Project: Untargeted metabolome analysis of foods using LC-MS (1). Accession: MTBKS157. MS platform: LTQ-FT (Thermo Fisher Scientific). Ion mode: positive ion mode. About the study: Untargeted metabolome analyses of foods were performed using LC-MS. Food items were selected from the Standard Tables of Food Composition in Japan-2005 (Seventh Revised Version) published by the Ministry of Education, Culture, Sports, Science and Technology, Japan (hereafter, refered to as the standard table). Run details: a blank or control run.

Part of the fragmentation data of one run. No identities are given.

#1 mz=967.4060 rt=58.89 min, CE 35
strong (over 20%): 325.687, 962.579

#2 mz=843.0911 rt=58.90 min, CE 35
strong (over 20%): 825.536

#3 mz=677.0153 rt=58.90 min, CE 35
strong (over 20%): 545.356, 564.936, 580.535, 596.368, 609.196, 620.955, 638.727, 657.556, 658.439, 659.162 | weak (up to 20%): 547.923

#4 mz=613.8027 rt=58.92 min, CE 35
strong (over 20%): 248.886, 261.110, 451.944, 560.717, 569.549, 571.484, 581.376, 594.400, 595.757

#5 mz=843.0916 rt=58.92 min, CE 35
strong (over 20%): 394.396, 458.298, 491.477, 534.983, 712.719, 726.375, 758.789, 765.384, 799.435, 800.776, 825.889

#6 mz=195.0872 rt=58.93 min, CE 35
strong (over 20%): 137.967 | weak (up to 20%): 110.020, 132.940, 150.885, 153.002, 153.987, 162.914, 177.085

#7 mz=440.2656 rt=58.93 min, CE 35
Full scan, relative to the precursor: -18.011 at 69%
strong (over 20%): 267.269, 386.967, 404.104, 421.994, 425.503 | weak (up to 20%): 145.093, 174.945, 241.307, 257.101, 285.223, 353.309, 366.328, 368.868, 382.286, 389.217, 395.716, 396.982, 398.790, 409.182, 417.443, 423.035

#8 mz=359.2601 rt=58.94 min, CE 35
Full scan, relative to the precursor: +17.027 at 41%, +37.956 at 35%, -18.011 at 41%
strong (over 20%): 341.251 | weak (up to 20%): 187.040, 225.219, 251.213, 265.061, 296.149, 327.217, 328.237, 342.126

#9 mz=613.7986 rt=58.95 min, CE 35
strong (over 20%): 337.305, 384.159, 399.271, 456.779, 499.090, 570.930 | weak (up to 20%): 466.232, 577.171, 595.413

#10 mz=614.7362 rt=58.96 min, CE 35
strong (over 20%): 354.031, 515.496, 571.108, 575.685, 596.146, 597.364, 606.614

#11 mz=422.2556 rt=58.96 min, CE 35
strong (over 20%): 229.165, 261.138, 268.806, 275.053, 284.918, 297.336, 308.308, 337.252, 369.003, 372.929, 377.912, 386.805, 391.170, 398.308, 404.339, 405.461 | weak (up to 20%): 121.051, 202.926, 207.181, 222.258, 237.111, 238.250, 239.292, 247.270, 267.317, 278.748, 280.779, 283.221, 315.185, 351.252, 353.689, 357.432, 365.995, 381.005, 385.014, 390.379

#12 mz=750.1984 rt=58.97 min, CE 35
strong (over 20%): 600.851, 654.104, 714.072 | weak (up to 20%): 697.733, 704.703, 731.678

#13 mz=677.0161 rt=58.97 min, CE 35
strong (over 20%): 475.844, 553.842, 615.985, 636.082, 659.116

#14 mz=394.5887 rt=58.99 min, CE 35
strong (over 20%): 122.897, 138.971, 150.154, 193.191, 195.086, 196.987, 241.116, 243.143, 270.180, 281.717, 285.139, 292.274, 295.269, 297.888, 315.260, 327.177, 345.199, 349.032, 350.125, 352.915, 362.987, 370.920 | weak (up to 20%): 144.936, 146.930, 199.110, 228.884, 309.103, 337.665, 356.405, 366.031, 378.227

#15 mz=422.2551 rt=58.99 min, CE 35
strong (over 20%): 144.954, 229.057, 237.141, 291.120, 333.123, 337.253, 347.297, 386.828, 400.996, 403.123 | weak (up to 20%): 194.877, 225.215, 260.888, 271.216, 311.294, 323.299, 327.272, 351.196, 369.246, 372.414, 390.661, 405.127

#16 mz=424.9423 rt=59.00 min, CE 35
strong (over 20%): 406.219, 407.322 | weak (up to 20%): 152.985, 161.080, 175.147, 193.165, 213.210, 238.274, 248.058, 252.185, 265.142, 280.082, 285.345, 303.179, 310.070, 320.317, 323.294, 324.984, 331.219, 334.053, 337.348, 344.757, 351.255, 353.031, 365.251, 367.380, 375.280, 379.302, 383.449, 388.848, 394.030, 395.451

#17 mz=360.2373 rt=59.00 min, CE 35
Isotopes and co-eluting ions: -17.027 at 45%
strong (over 20%): 271.209, 289.095, 325.164, 342.118 | weak (up to 20%): 131.115, 133.829, 137.064, 139.177, 165.108, 171.059, 179.030, 192.929, 203.015, 206.971, 211.133, 219.082, 221.142, 229.238, 235.144, 237.088, 245.052, 252.937, 263.131, 275.345, 293.225, 297.185, 303.269, 307.204, 311.300, 314.158, 315.097, 317.659, 319.170, 323.722, 329.405, 343.063

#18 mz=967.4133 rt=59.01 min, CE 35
strong (over 20%): 541.808, 734.250, 846.336, 912.891, 922.663, 923.602, 949.644

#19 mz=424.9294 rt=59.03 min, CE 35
strong (over 20%): 356.226, 365.330, 387.473, 406.390, 407.418 | weak (up to 20%): 164.162, 170.960, 183.123, 214.000, 221.198, 236.212, 236.979, 304.179, 331.230, 339.201, 351.162, 353.318, 367.291, 381.791, 390.395, 395.326

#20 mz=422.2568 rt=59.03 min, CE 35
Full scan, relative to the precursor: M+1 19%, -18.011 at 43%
strong (over 20%): 351.306, 373.405, 387.092, 391.015, 404.207, 404.978 | weak (up to 20%): 140.954, 147.111, 166.888, 183.171, 184.966, 213.117, 285.166, 311.211, 337.333, 355.351, 359.340, 386.061, 393.449, 399.072, 400.323, 413.431

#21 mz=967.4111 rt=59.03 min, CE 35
strong (over 20%): 295.820, 707.453, 824.695, 929.375, 950.737, 959.522 | weak (up to 20%): 489.937, 930.092

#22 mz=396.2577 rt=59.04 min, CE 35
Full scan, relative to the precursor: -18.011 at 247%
strong (over 20%): 153.050, 207.164, 250.045, 378.217 | weak (up to 20%): 183.153, 222.928, 310.932, 324.003, 349.961, 360.188, 365.274, 374.197, 379.265

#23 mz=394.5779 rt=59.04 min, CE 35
strong (over 20%): 163.108, 250.061, 338.159, 375.851, 376.770 | weak (up to 20%): 353.168

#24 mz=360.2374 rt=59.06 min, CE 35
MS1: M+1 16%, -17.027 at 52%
strong (over 20%): 211.051, 219.112, 237.018, 271.214, 289.158, 311.107, 323.232, 324.290, 325.162, 330.991, 342.133, 342.872 | weak (up to 20%): 158.007, 171.207, 175.192, 177.227, 183.220, 193.010, 201.087, 207.020, 212.902, 229.110, 233.058, 238.292, 239.270, 241.244, 243.101, 248.907, 258.179, 274.141, 280.986, 293.197, 297.037, 307.189, 317.663, 319.051

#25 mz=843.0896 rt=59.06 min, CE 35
strong (over 20%): 473.440, 503.169, 641.463, 684.626, 767.705, 798.375, 813.800, 816.814, 824.214

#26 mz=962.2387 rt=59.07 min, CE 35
strong (over 20%): 794.872, 860.463, 918.253, 921.808, 944.074

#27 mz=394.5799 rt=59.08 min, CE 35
strong (over 20%): 358.317, 377.276 | weak (up to 20%): 115.084, 127.004, 134.925, 139.019, 150.034, 161.166, 165.212, 187.128, 198.992, 249.312, 254.746, 258.997, 268.297, 276.165, 292.881, 303.738, 307.194, 320.237, 326.270, 333.193, 341.058, 345.143, 348.194, 349.144, 349.932, 352.997, 359.216, 376.269

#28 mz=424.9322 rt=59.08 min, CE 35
strong (over 20%): 191.222, 193.062, 254.167, 257.045, 277.030, 282.945, 285.243, 298.200, 325.112, 339.313, 367.225, 374.981, 378.060, 383.133, 389.118, 392.828, 406.385, 407.251 | weak (up to 20%): 214.901, 221.070, 242.857, 258.914, 278.010, 313.388, 337.844, 343.288, 352.797, 365.371, 383.736

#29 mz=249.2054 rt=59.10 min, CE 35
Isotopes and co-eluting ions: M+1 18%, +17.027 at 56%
strong (over 20%): 172.970 | weak (up to 20%): 100.874, 114.954, 116.919, 175.000, 193.113, 203.017, 231.053

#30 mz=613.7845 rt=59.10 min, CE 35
strong (over 20%): 250.959, 295.134, 402.181, 534.549, 550.875, 567.050, 576.907, 578.310, 590.082, 595.208, 596.402 | weak (up to 20%): 446.305, 561.957

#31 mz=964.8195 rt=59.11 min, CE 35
strong (over 20%): 928.278, 947.190, 955.205 | weak (up to 20%): 955.883

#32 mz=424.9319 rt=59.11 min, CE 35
strong (over 20%): 257.002, 280.245, 289.012, 331.780, 352.193, 365.305, 388.892, 390.186, 407.348, 407.959 | weak (up to 20%): 406.428

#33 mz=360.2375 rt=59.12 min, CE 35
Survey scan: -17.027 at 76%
strong (over 20%): 236.872, 271.053, 289.140, 307.259, 324.218, 325.157, 329.201, 342.090, 343.047 | weak (up to 20%): 119.079, 126.974, 137.087, 145.142, 149.044, 152.974, 154.949, 181.089, 183.097, 185.208, 190.854, 213.025, 219.106, 223.934, 230.944, 233.174, 240.907, 253.176, 254.937, 263.167, 276.258, 293.000, 297.126, 311.224, 314.288, 333.069, 337.413

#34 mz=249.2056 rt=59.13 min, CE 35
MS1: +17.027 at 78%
strong (over 20%): 172.959 | weak (up to 20%): 100.918, 116.944, 133.078, 190.940, 193.047, 208.041, 231.040

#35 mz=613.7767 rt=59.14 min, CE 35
strong (over 20%): 471.355, 500.094, 553.271, 595.571, 596.916 | weak (up to 20%): 383.920, 463.988

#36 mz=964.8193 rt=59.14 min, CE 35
strong (over 20%): 709.975, 765.649, 946.223

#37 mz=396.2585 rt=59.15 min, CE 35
strong (over 20%): 185.210, 293.353, 378.413, 379.278 | weak (up to 20%): 123.047, 136.847, 154.004, 179.079, 204.222, 221.090, 347.384, 360.372

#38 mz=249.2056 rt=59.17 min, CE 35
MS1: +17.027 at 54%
strong (over 20%): 172.934 | weak (up to 20%): 116.981, 174.801, 191.177, 193.134, 230.954

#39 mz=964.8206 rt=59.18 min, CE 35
strong (over 20%): 608.835, 847.747, 928.869, 946.282

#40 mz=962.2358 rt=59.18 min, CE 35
strong (over 20%): 278.347, 881.736, 924.554 | weak (up to 20%): 709.457
